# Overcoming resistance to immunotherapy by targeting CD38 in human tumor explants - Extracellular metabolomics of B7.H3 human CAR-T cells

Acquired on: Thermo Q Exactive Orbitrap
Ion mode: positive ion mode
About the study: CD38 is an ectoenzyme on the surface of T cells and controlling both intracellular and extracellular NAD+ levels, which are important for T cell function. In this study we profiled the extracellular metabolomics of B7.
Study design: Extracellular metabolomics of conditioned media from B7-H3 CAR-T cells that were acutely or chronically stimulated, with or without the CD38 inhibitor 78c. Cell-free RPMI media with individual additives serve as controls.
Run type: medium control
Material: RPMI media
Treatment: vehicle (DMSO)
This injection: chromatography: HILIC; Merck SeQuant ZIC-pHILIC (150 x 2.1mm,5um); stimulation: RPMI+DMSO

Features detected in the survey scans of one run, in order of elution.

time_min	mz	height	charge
1.19	217.120	7.9e5	-
1.19	232.119	7.8e5	-
1.19	177.114	7.7e5	-
1.19	197.104	7.6e5	-
1.19	161.082	7.6e5	-
1.19	208.120	7.2e5	-
1.19	85.076	7.1e5	-
1.19	131.082	7.0e5	-
1.19	218.104	6.9e5	-
1.19	142.061	6.8e5	-
1.19	209.104	6.7e5	-
1.19	142.098	6.6e5	-
1.19	216.124	6.4e5	-
1.19	195.088	6.3e5	-
1.19	189.114	6.2e5	-
1.19	178.098	6.2e5	-
1.19	211.181	6.2e5	1
1.19	103.087	6.0e5	-
1.19	134.071	5.8e5	-
1.19	234.135	5.8e5	-
1.19	211.119	5.5e5	-
1.19	187.098	5.4e5	-
1.19	246.135	5.3e5	-
1.19	259.130	5.3e5	-
1.19	204.125	5.3e5	-
1.19	195.124	5.3e5	-
1.19	102.066	5.2e5	-
1.19	183.088	5.1e5	-
1.19	247.130	4.9e5	-
1.19	236.114	4.9e5	-
1.19	222.135	4.9e5	-
1.19	244.119	4.9e5	-
1.19	196.108	4.9e5	-
1.19	89.071	4.9e5	-
1.19	223.119	4.8e5	-
1.19	192.125	4.8e5	-
1.19	111.092	4.7e5	-
1.19	153.114	4.6e5	-
1.19	116.082	4.6e5	-
1.19	245.115	4.5e5	-
1.19	183.124	4.4e5	-
1.19	229.120	4.3e5	-
1.19	173.082	4.3e5	-
1.19	180.088	4.3e5	-
1.19	87.055	4.2e5	-
1.19	219.124	4.1e5	-
1.19	214.109	4.1e5	-
1.19	192.088	4.1e5	-
1.19	124.051	4.0e5	-
1.19	221.104	4.0e5	-
1.19	228.124	3.9e5	-
1.19	250.130	3.9e5	-
1.19	172.108	3.9e5	-
1.19	217.109	3.7e5	-
1.19	238.130	3.7e5	-
1.19	203.093	3.6e5	-
1.19	108.056	3.6e5	-
1.19	241.120	3.5e5	-
1.19	182.104	3.5e5	-
1.33	137.082	2.1e6	-
1.33	220.120	6.2e5	-
1.33	169.109	6.0e5	-
1.33	117.066	5.8e5	-
1.33	232.119	5.0e5	-
1.33	209.104	4.5e5	-
1.33	141.077	4.3e5	-
1.45	144.982	6.0e5	-
1.53	104.071	2.7e6	-
1.59	381.298	4.4e5	-
1.59	665.534	3.9e5	-
1.61	680.481	1.5e6	1
1.61	638.338	1.4e6	1
1.61	663.455	1.3e6	1
1.61	684.203	1.2e6	-
1.61	702.214	1.2e6	1
1.61	554.177	1.1e6	1
1.61	637.306	9.9e5	1
1.61	629.192	8.1e5	1
1.61	776.233	7.4e5	1
1.61	934.642	6.0e5	1
1.61	686.202	5.0e5	1
1.61	463.131	4.6e5	1
1.61	531.276	4.2e5	-
1.61	850.251	3.9e5	-
1.61	851.252	3.7e5	1
1.61	548.302	3.7e5	-
1.61	591.497	3.6e5	-
1.61	801.554	3.6e5	1
1.61	619.528	3.4e5	-
1.63	391.285	2.7e6	1
1.63	371.102	9.9e5	1
1.63	297.083	8.3e5	-
1.63	389.113	6.6e5	-
1.63	621.311	5.6e5	1
1.63	610.184	4.8e5	1
1.65	119.086	2.4e6	-
1.65	486.347	1.8e6	1
1.65	420.332	8.9e5	-
1.65	223.064	8.1e5	-
1.65	455.335	7.8e5	1
1.65	220.120	6.1e5	-
1.65	217.120	5.7e5	-
1.65	388.379	5.3e5	-
1.65	150.103	4.9e5	-
1.65	759.223	4.6e5	1
1.65	718.565	4.2e5	-
1.65	208.120	4.1e5	-
1.65	218.104	4.0e5	-
1.65	774.601	3.5e5	-
1.67	810.601	2.7e6	1
1.67	808.586	2.7e6	1
1.67	786.601	2.7e6	1
1.67	788.616	1.9e6	1
1.67	834.602	1.8e6	1
1.67	719.561	1.8e6	1
1.67	628.183	1.8e6	-
1.67	836.616	1.7e6	1
1.67	450.380	1.7e6	1
1.67	313.274	1.5e6	1
1.67	741.641	1.4e6	-
1.67	806.570	1.4e6	1
1.67	782.570	1.3e6	1
1.67	758.570	1.2e6	1
1.67	812.616	1.2e6	1
1.67	371.352	1.1e6	1
1.67	480.316	1.1e6	1
1.67	415.342	1.0e6	1
1.67	660.578	1.0e6	1
1.67	784.585	1.0e6	1
1.67	701.560	9.5e5	1
1.67	369.352	9.4e5	1
1.67	685.204	7.4e5	-
1.67	341.305	7.1e5	-
1.67	811.668	6.9e5	1
1.67	359.316	6.5e5	-
1.67	732.554	6.5e5	1
1.67	729.591	6.1e5	1
1.67	688.609	5.9e5	-
1.67	758.222	5.9e5	-
1.67	433.353	4.7e5	-
1.67	428.307	3.9e5	-
1.67	746.569	3.9e5	-
1.67	734.570	3.5e5	1
1.69	399.251	3.3e6	1
1.69	422.348	3.1e6	1
1.69	387.311	2.8e6	1
1.69	452.285	1.3e6	-
1.69	405.322	1.1e6	-
1.69	566.303	7.5e5	1
1.69	813.684	7.3e5	1
1.69	747.595	6.3e5	1
1.69	413.307	5.7e5	-
1.69	79.400	5.5e5	-
1.69	832.587	5.3e5	-
1.69	818.577	5.3e5	1
1.69	614.572	5.1e5	1
1.69	679.567	5.1e5	1
1.69	731.606	4.4e5	-
1.69	586.541	4.4e5	-
1.69	79.399	3.9e5	-
1.69	690.533	3.9e5	-
1.71	355.285	2.1e6	1
1.71	390.322	1.6e6	1
1.71	732.615	5.7e5	-
1.73	691.530	1.6e6	1
1.73	798.534	1.1e6	1
1.73	331.284	8.1e5	1
1.73	363.294	4.9e5	-
1.73	785.652	4.8e5	1
1.73	76.285	4.6e5	-
1.73	790.547	4.4e5	-
1.73	651.536	4.4e5	1
1.74	427.304	1.8e6	-
1.74	441.208	1.1e6	1
1.74	373.295	1.1e6	-
1.74	343.154	1.1e6	1
1.74	460.270	9.0e5	1
1.74	360.181	6.1e5	-
1.74	584.243	4.9e5	-
1.74	404.220	4.2e5	-
1.74	670.384	3.8e5	1
1.76	770.502	2.2e6	1
1.76	345.264	1.7e6	1
1.76	397.201	9.4e5	1
1.76	395.277	6.4e5	-
1.76	473.265	6.3e5	-
1.76	537.216	6.1e5	-
1.76	769.505	5.3e5	-
1.76	705.586	4.9e5	-
1.76	743.279	4.6e5	-
1.76	357.147	4.3e5	-
1.76	550.388	3.7e5	-
1.76	343.132	3.5e5	-
1.78	362.290	2.3e6	-
1.78	387.193	2.2e6	-
1.78	135.081	2.2e6	-
1.78	484.191	1.7e6	1
1.78	275.113	1.5e6	1
1.78	570.356	1.4e6	-
1.78	327.232	1.2e6	1
1.78	327.008	1.1e6	-
1.78	431.161	5.6e5	-
1.78	107.086	5.6e5	-
1.78	519.186	4.8e5	-
1.78	354.264	4.6e5	-
1.78	634.376	4.4e5	-
1.78	271.227	4.1e5	-
1.78	369.263	3.9e5	-
1.78	624.395	3.6e5	-
1.78	569.344	3.5e5	-
1.80	105.034	1.4e6	-
1.80	458.235	1.3e6	1
1.80	343.227	1.1e6	1
1.80	329.005	1.0e6	-
1.80	453.168	8.9e5	1
1.80	319.227	8.5e5	-
1.80	295.118	8.2e5	-
1.80	380.280	7.9e5	-
1.80	596.365	7.4e5	1
1.80	303.232	5.9e5	-
1.80	301.216	5.7e5	-
1.80	330.264	5.4e5	-
1.80	341.211	5.4e5	-
1.80	171.138	4.9e5	-
1.80	535.217	4.7e5	-
1.80	485.269	4.4e5	-
1.80	343.188	3.9e5	-
1.80	304.176	3.7e5	-
1.82	118.065	3.1e6	-
1.82	536.213	1.6e6	-
1.82	367.246	1.3e6	1
1.82	383.219	8.4e5	-
1.82	299.162	5.0e5	-
1.82	159.065	4.9e5	-
1.82	371.047	4.8e5	-
1.82	359.165	3.6e5	-
1.84	162.076	1.9e6	-
1.84	568.340	1.1e6	-
1.84	297.243	7.9e5	-
1.84	510.357	7.9e5	-
1.84	325.216	7.6e5	-
1.84	457.239	7.2e5	-
1.84	361.237	6.7e5	-
1.84	345.243	6.7e5	-
1.84	419.256	6.3e5	-
1.84	335.221	6.2e5	-
1.84	483.252	6.2e5	-
1.84	329.269	6.1e5	-
1.84	571.359	6.0e5	-
1.84	454.294	5.6e5	-
1.84	480.345	5.0e5	-
1.84	357.205	4.5e5	-
1.84	385.235	4.2e5	-
1.84	518.276	4.0e5	-
1.84	299.222	4.0e5	-
1.86	106.014	2.8e6	-
1.86	316.212	1.6e6	-
1.86	459.251	9.8e5	-
1.86	351.180	8.8e5	-
1.86	238.180	8.3e5	-
1.86	476.278	7.9e5	-
1.86	359.221	7.6e5	-
1.86	375.216	5.9e5	-
1.86	101.060	5.4e5	-
1.86	321.242	4.9e5	-
1.86	279.232	4.7e5	-
1.86	290.171	4.5e5	-
1.86	317.211	4.3e5	-
1.86	437.267	4.3e5	-
1.86	401.230	4.3e5	-
1.86	279.180	4.2e5	-
1.86	277.216	4.1e5	-
1.86	220.170	4.1e5	-
1.86	280.137	4.0e5	-
1.86	320.171	3.7e5	-
1.86	345.275	3.7e5	-
1.86	293.197	3.7e5	-
1.88	192.139	1.5e6	-
1.88	353.230	1.2e6	-
1.88	313.237	9.7e5	-
1.88	243.183	9.5e5	-
1.88	239.128	9.4e5	-
1.88	337.237	7.9e5	-
1.88	487.281	7.2e5	-
1.88	276.196	6.4e5	1
1.88	379.249	6.4e5	-
1.88	235.154	5.8e5	-
1.88	296.132	5.3e5	-
1.88	396.274	5.2e5	-
1.88	377.232	5.0e5	-
1.88	267.196	4.8e5	-
1.88	285.206	3.9e5	-
1.88	401.262	3.7e5	-
1.88	220.120	3.4e5	-
1.90	295.227	1.6e6	-
1.90	606.345	8.6e5	-
1.90	113.060	8.1e5	-
1.90	546.356	7.8e5	1
1.90	500.278	6.4e5	1
1.90	390.072	5.9e5	-
1.90	269.211	5.8e5	-
1.92	331.248	1.5e6	-
1.92	309.227	4.7e5	-
1.92	184.073	3.5e5	-
1.94	494.325	3.2e6	-
1.94	251.185	1.9e6	-
1.94	379.070	1.6e6	-
1.94	464.283	1.5e6	-
1.94	349.122	1.0e6	-
1.94	740.465	5.4e5	-
1.96	564.359	3.1e6	1
1.96	608.386	2.5e6	1
1.96	517.332	2.4e6	-
1.96	73.076	1.4e6	-
1.96	500.305	1.2e6	-
1.96	544.341	1.0e6	-
1.96	482.325	8.7e5	-
1.96	163.133	8.3e5	-
1.97	505.213	1.6e6	-
1.97	521.337	1.4e6	-
1.97	482.294	9.2e5	-
1.99	198.053	2.7e6	-
1.99	76.798	2.0e6	-
1.99	652.413	1.8e6	-
1.99	210.149	1.4e6	-
1.99	75.026	5.8e5	-
2.01	494.142	3.2e6	1
2.01	686.232	3.0e6	1
2.01	177.068	3.0e6	-
2.01	380.164	2.6e6	-
2.01	161.040	2.5e6	-
2.01	669.205	2.4e6	-
2.01	217.064	2.2e6	-
2.01	83.776	2.1e6	-
2.01	120.081	1.8e6	-
2.01	510.170	1.7e6	-
2.01	87.026	1.5e6	-
2.01	313.098	1.3e6	-
2.01	182.025	1.3e6	-
2.01	76.797	1.3e6	-
2.01	495.329	1.3e6	-
2.01	115.035	8.3e5	-
2.03	393.160	2.9e6	-
2.03	670.209	1.9e6	-
2.03	468.309	1.1e6	-
2.03	137.082	1.1e6	-
2.03	375.098	9.9e5	-
2.03	130.065	8.2e5	-
2.03	159.092	7.9e5	-
2.03	76.908	7.7e5	-
2.03	76.909	7.6e5	-
2.03	291.116	7.2e5	-
2.03	91.735	5.1e5	-
2.05	335.139	2.4e6	-
2.05	100.022	1.2e6	-
2.05	115.037	1.2e6	-
2.05	437.236	8.1e5	-
2.07	174.059	2.7e6	-
2.07	85.076	2.2e6	-
2.07	329.093	1.6e6	-
2.07	335.177	1.0e6	-
2.07	665.208	9.7e5	-
2.07	257.128	4.9e5	-
2.09	643.226	3.3e6	1
2.09	353.048	2.7e6	-
2.09	128.053	2.0e6	-
2.09	432.311	2.0e6	-
2.09	414.301	1.7e6	-
2.09	367.176	1.5e6	-
2.09	347.083	1.4e6	-
2.09	366.148	8.4e5	-
2.09	349.184	6.9e5	-
2.11	450.322	2.6e6	1
2.11	226.180	2.4e6	-
2.11	343.295	2.2e6	1
2.11	244.191	1.2e6	-
2.11	263.121	1.2e6	-
2.11	371.228	1.0e6	-
2.11	544.340	4.3e5	-
2.11	77.281	4.0e5	-
2.13	170.118	3.1e6	-
2.13	193.144	2.4e6	-
2.13	349.258	5.5e5	-
2.13	313.237	5.5e5	-
2.13	111.081	3.9e5	-
2.15	253.144	2.2e6	-
2.15	135.102	1.6e6	-
2.15	352.104	1.5e6	-
2.15	533.327	1.3e6	-
2.15	315.264	1.0e6	-
2.15	151.051	8.4e5	-
2.15	280.166	7.1e5	-
2.15	232.108	6.8e5	-
2.15	231.149	6.6e5	-
2.15	211.144	5.6e5	-
2.15	255.050	5.3e5	-
2.15	467.349	5.2e5	-
2.15	152.107	5.1e5	-
2.15	433.315	4.9e5	-
2.15	761.588	3.6e5	-
